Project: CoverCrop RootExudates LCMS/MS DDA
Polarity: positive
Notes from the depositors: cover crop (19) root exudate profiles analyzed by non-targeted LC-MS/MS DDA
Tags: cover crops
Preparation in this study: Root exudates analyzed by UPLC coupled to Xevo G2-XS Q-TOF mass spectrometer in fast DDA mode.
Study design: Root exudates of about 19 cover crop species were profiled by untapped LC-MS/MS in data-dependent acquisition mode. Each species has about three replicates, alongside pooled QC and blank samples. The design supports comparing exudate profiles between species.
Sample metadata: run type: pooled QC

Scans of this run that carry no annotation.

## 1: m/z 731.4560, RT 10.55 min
193.112  8 / 265.113  5 / 380.353  15 / 386.178  8 / 431.254  5 / 449.164  5 / 476.242  6 / 521.201  5 / 545.053  5 / 547.372  7 / 631.707  5 / 639.270  5 / 640.438  5 / 641.694  18 / 643.411  7 / 649.260  5 / 660.137  5 / 663.477  5 / 691.208  5 / 708.829  5 / 731.463  100

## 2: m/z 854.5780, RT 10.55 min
227.977  52 / 247.146  100 / 287.689  31 / 389.826  34 / 396.723  29 / 460.367  39 / 497.808  39 / 499.702  66 / 508.161  37 / 530.780  32 / 552.234  32 / 573.131  44 / 602.734  34 / 622.720  35 / 634.181  53 / 668.231  53 / 668.458  40 / 686.718  29 / 688.367  68 / 818.411  35 / 837.894  48 / 846.961  29

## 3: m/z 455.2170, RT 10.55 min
80.951  92 / 97.071  31 / 98.032  26 / 117.950  27 / 123.038  26 / 124.131  29 / 138.068  57 / 147.122  36 / 153.120  27 / 171.084  83 / 187.146  27 / 210.089  27 / 238.121  34 / 269.046  35 / 307.222  43 / 314.167  34 / 370.940  26 / 374.111  26 / 413.292  26 / 415.296  100 / 433.303  27 / 437.278  36

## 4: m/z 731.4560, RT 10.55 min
89.069  13 / 108.080  4 / 127.071  5 / 175.033  6 / 195.205  4 / 263.134  4 / 293.113  4 / 355.232  4 / 463.271  4 / 478.190  10 / 526.253  4 / 527.194  5 / 538.852  6 / 545.451  8 / 589.253  5 / 608.985  7 / 631.460  4 / 640.437  6 / 663.459  9 / 674.361  5 / 691.305  5 / 731.466  100

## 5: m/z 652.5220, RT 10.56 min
224.227  22 / 224.234  41 / 224.246  100 / 225.245  19 / 238.127  15 / 291.226  17 / 338.188  32 / 339.152  14 / 372.164  23 / 374.306  16 / 441.248  31 / 467.765  19 / 483.389  15 / 496.392  15 / 496.409  24 / 511.398  17 / 533.190  15 / 561.343  17 / 595.246  51 / 615.816  21 / 621.370  15 / 629.892  16

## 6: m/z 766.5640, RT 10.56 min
121.069  48 / 141.015  30 / 189.097  48 / 191.133  41 / 218.865  30 / 335.907  29 / 361.181  38 / 472.229  43 / 480.292  52 / 497.189  33 / 503.978  43 / 507.450  100 / 539.462  90 / 557.319  54 / 579.076  70 / 585.327  57 / 594.818  81 / 601.458  57 / 642.864  30 / 653.307  59 / 722.393  32 / 738.934  38

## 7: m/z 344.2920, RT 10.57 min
62.983  49 / 65.040  40 / 78.985  36 / 90.098  47 / 91.058  51 / 106.084  36 / 116.051  42 / 117.069  35 / 125.097  36 / 130.043  51 / 148.110  36 / 169.098  36 / 178.948  64 / 181.088  100 / 204.988  60 / 208.863  40 / 219.106  51 / 233.166  35 / 271.060  38 / 273.146  71 / 303.233  47 / 304.274  82

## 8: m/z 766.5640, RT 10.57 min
101.067  25 / 127.034  18 / 133.079  11 / 143.165  12 / 323.185  20 / 385.187  12 / 426.958  14 / 427.169  13 / 497.665  15 / 524.791  11 / 530.645  16 / 590.161  13 / 652.209  14 / 666.368  13 / 674.613  13 / 683.339  18 / 693.325  27 / 707.453  18 / 729.458  13 / 749.521  14 / 760.416  15 / 766.568  100

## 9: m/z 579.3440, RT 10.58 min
144.040  30 / 207.112  29 / 273.168  85 / 292.154  27 / 320.145  31 / 358.359  94 / 413.312  27 / 435.276  29 / 453.208  40 / 456.813  30 / 473.315  30 / 489.323  29 / 490.324  31 / 491.183  30 / 498.292  46 / 501.279  32 / 527.912  36 / 533.338  100 / 534.334  58 / 541.269  66 / 549.334  36 / 561.421  31

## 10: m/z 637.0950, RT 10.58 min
118.089  44 / 133.093  72 / 213.087  44 / 312.062  52 / 336.173  61 / 337.165  44 / 350.035  52 / 360.345  65 / 362.848  48 / 375.240  43 / 411.127  70 / 438.310  65 / 442.350  39 / 541.932  100 / 550.241  46 / 555.349  43 / 556.160  46 / 561.216  43 / 563.347  44 / 572.510  41 / 580.508  74 / 614.367  44

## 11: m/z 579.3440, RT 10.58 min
89.065  33 / 133.097  38 / 233.070  30 / 259.091  40 / 332.960  29 / 335.165  51 / 374.848  34 / 419.041  49 / 422.960  38 / 433.303  38 / 433.666  27 / 437.265  35 / 464.073  28 / 498.986  42 / 532.377  37 / 533.357  68 / 536.465  30 / 539.192  100 / 545.355  39 / 561.284  32 / 561.445  29 / 561.482  62

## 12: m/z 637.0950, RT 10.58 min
180.109  17 / 200.242  36 / 205.073  23 / 221.139  18 / 232.185  14 / 263.950  16 / 282.140  14 / 289.219  25 / 314.249  25 / 370.205  15 / 522.829  21 / 532.100  14 / 552.932  21 / 580.495  14 / 591.339  14 / 593.063  14 / 595.277  16 / 596.200  14 / 596.803  19 / 597.364  100 / 609.053  32 / 619.484  14

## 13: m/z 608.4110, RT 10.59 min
167.064  44 / 197.138  51 / 211.043  49 / 245.110  59 / 268.856  49 / 283.199  51 / 315.225  54 / 322.106  73 / 365.214  88 / 402.120  49 / 419.139  56 / 444.839  46 / 468.292  46 / 481.235  51 / 481.397  49 / 482.941  88 / 511.247  49 / 524.164  49 / 527.205  66 / 569.293  63 / 573.307  46 / 590.409  100

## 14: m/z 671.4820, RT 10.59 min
85.105  15 / 111.117  13 / 117.091  24 / 117.098  12 / 131.066  11 / 133.084  47 / 133.090  100 / 134.090  12 / 169.198  16 / 175.098  15 / 177.116  91 / 213.219  20 / 219.134  13 / 221.138  20 / 257.250  31 / 301.272  24 / 331.149  11 / 495.414  27 / 526.281  11 / 532.078  18 / 652.076  11 / 671.474  17

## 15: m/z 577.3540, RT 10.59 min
405.224  99 / 456.675  100 / 457.344  100

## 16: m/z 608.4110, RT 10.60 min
154.056  18 / 154.139  42 / 213.167  16 / 231.029  16 / 241.195  18 / 279.233  15 / 283.167  16 / 303.268  18 / 305.186  16 / 314.297  44 / 336.974  16 / 424.763  17 / 431.100  24 / 439.224  17 / 467.380  39 / 468.385  15 / 489.240  16 / 496.324  18 / 499.811  17 / 555.362  100 / 562.392  24 / 591.377  18

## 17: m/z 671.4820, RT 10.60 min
89.060  100 / 89.067  36 / 133.083  68 / 133.088  37 / 169.193  9 / 169.203  8 / 177.113  24 / 210.922  11 / 213.223  9 / 221.141  17 / 233.046  8 / 301.273  10 / 309.189  10 / 347.124  11 / 375.210  8 / 415.265  9 / 417.259  8 / 429.209  13 / 459.280  9 / 605.424  25 / 627.478  11 / 671.474  12

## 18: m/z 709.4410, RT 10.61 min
285.194  80 / 394.276  100 / 565.404  75 / 601.885  72

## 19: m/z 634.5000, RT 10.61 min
95.051  37 / 250.222  37 / 252.123  42 / 333.137  37 / 404.947  38 / 418.377  37 / 439.137  82 / 439.246  40 / 441.652  57 / 447.980  85 / 520.412  63 / 528.099  90 / 548.281  42 / 552.439  100 / 552.454  98 / 553.250  47 / 553.447  80 / 561.372  68 / 561.400  47 / 584.018  63 / 601.401  54 / 616.207  61

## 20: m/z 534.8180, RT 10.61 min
112.115  44 / 233.155  35 / 250.057  30 / 252.196  28 / 275.214  28 / 281.169  30 / 287.195  33 / 295.019  43 / 317.237  28 / 326.001  28 / 339.251  56 / 351.167  45 / 391.317  32 / 413.149  27 / 432.856  26 / 435.426  100 / 472.338  28 / 479.725  31 / 489.220  28 / 489.331  55 / 495.355  61 / 512.836  40

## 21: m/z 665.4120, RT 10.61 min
260.852  43 / 358.292  64 / 567.263  100 / 586.374  40

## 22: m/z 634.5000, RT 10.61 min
133.982  27 / 152.107  27 / 196.211  43 / 219.068  47 / 249.177  34 / 250.144  95 / 250.154  64 / 289.225  53 / 331.201  33 / 357.185  27 / 389.135  49 / 552.258  28 / 552.457  90 / 553.430  30 / 575.920  28 / 587.491  100 / 595.000  27 / 600.315  27 / 613.863  31 / 617.373  31 / 617.486  86 / 629.377  38

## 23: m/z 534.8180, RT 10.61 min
129.058  62 / 131.103  66 / 155.097  100 / 173.008  92 / 227.063  45 / 253.118  66 / 278.105  47 / 313.860  51 / 334.093  53 / 366.885  43 / 371.272  45 / 393.367  79 / 460.283  55 / 489.292  58 / 490.798  45 / 494.921  47 / 495.210  60 / 495.275  51 / 497.096  49 / 505.370  83 / 509.650  62 / 518.287  62

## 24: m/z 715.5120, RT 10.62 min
89.065  26 / 113.142  42 / 117.083  19 / 133.087  100 / 174.936  18 / 265.167  16 / 301.075  21 / 302.283  34 / 329.253  42 / 417.163  16 / 433.249  17 / 463.876  36 / 468.306  25 / 488.742  17 / 589.066  27 / 609.995  16 / 629.034  16 / 655.351  18 / 655.827  16 / 674.414  24 / 680.621  29 / 698.481  23

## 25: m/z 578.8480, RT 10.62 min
59.054  47 / 145.127  65 / 167.121  53 / 196.110  53 / 258.120  82 / 299.170  45 / 301.083  49 / 321.021  47 / 378.264  65 / 383.148  69 / 405.118  59 / 406.152  43 / 450.438  71 / 478.470  88 / 483.778  51 / 498.382  47 / 500.292  59 / 502.363  43 / 507.260  65 / 530.802  47 / 537.333  55 / 541.289  100

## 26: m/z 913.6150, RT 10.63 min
195.127  2 / 210.147  2 / 233.044  2 / 346.815  2 / 387.172  2 / 512.344  4 / 591.359  2 / 643.081  2 / 662.466  3 / 743.887  2 / 796.332  2 / 797.456  2 / 812.982  2 / 822.972  2 / 828.186  2 / 842.855  3 / 860.821  2 / 877.992  3 / 895.976  2 / 905.089  2 / 911.637  2 / 913.605  100

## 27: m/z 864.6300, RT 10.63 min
117.092  11 / 133.089  7 / 177.115  10 / 213.137  8 / 238.136  12 / 265.165  11 / 301.279  7 / 485.305  18 / 575.747  12 / 649.989  15 / 725.162  9 / 764.653  7 / 781.945  7 / 819.864  7 / 820.695  9 / 821.530  15 / 823.935  7 / 829.567  8 / 847.592  12 / 848.553  7 / 848.653  8 / 864.631  100

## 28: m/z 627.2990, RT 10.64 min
124.041  45 / 137.139  35 / 171.106  51 / 203.084  33 / 247.094  45 / 250.947  30 / 291.204  42 / 305.260  32 / 308.211  36 / 405.129  41 / 416.181  30 / 425.215  43 / 426.830  100 / 457.903  36 / 509.236  32 / 513.267  35 / 540.254  35 / 589.333  58 / 590.351  30 / 599.365  33 / 609.324  30 / 609.428  42

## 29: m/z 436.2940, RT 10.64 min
81.072  6 / 99.077  7 / 139.034  4 / 157.123  100 / 158.131  8 / 161.006  4 / 175.147  9 / 199.110  4 / 201.021  4 / 221.152  4 / 250.218  5 / 259.112  4 / 268.313  4 / 318.200  5 / 355.187  8 / 376.288  5 / 395.265  5 / 396.184  7 / 401.298  5 / 407.293  6 / 418.020  4 / 436.300  8

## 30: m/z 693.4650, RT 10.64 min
101.064  2 / 151.113  2 / 179.183  2 / 203.099  3 / 232.121  2 / 320.093  2 / 340.111  2 / 360.080  2 / 377.206  2 / 390.228  2 / 447.129  2 / 481.788  2 / 527.293  2 / 530.956  2 / 540.435  2 / 553.083  2 / 556.783  2 / 559.991  2 / 612.904  2 / 648.809  2 / 662.909  2 / 693.475  100
